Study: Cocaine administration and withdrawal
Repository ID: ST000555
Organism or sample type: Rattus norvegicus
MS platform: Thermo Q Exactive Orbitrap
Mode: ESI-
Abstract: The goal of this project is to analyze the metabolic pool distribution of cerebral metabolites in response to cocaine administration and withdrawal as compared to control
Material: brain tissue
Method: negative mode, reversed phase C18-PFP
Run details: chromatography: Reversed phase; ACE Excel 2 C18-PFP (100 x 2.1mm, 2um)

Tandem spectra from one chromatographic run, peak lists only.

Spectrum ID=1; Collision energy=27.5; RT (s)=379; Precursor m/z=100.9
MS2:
56.9(197)
101.0(999)
$$$$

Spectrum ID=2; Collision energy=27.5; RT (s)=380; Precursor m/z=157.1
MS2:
112.4(11)
113.1(88)
130.0(5)
138.9(77)
157.1(999)
$$$$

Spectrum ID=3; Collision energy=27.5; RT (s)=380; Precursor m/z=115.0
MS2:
71.0(92)
97.0(14)
115.0(999)
$$$$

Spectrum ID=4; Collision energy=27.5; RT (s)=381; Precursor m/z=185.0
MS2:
69.0(108)
89.0(354)
111.0(68)
114.9(97)
122.9(132)
140.2(201)
141.2(612)
166.1(133)
167.0(999)
185.1(781)
$$$$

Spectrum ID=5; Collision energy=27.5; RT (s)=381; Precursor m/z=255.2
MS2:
192.2(23)
210.0(14)
211.1(92)
224.0(11)
236.9(999)
237.8(35)
240.3(22)
255.1(291)
$$$$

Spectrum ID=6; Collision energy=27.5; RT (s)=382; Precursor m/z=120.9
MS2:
76.9(31)
88.9(5)
121.0(999)
$$$$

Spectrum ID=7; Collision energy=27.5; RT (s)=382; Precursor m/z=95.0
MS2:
93.9(49)
94.9(999)
$$$$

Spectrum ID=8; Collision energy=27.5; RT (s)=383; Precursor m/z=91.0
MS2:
59.0(26)
70.9(62)
88.9(26)
91.0(999)
$$$$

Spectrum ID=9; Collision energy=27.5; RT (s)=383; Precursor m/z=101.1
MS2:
56.9(121)
100.9(999)
$$$$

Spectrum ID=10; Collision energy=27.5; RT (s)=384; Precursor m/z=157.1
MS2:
95.0(7)
99.0(9)
112.9(60)
125.0(7)
126.9(6)
139.1(48)
139.9(7)
157.0(999)
$$$$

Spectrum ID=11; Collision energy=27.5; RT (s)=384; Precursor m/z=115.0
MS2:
59.0(11)
71.0(38)
97.0(19)
115.0(999)
$$$$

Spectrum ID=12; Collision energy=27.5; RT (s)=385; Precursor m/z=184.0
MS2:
57.0(180)
89.0(361)
100.9(347)
109.0(252)
121.1(195)
124.8(158)
139.0(999)
140.3(186)
141.0(193)
165.0(642)
$$$$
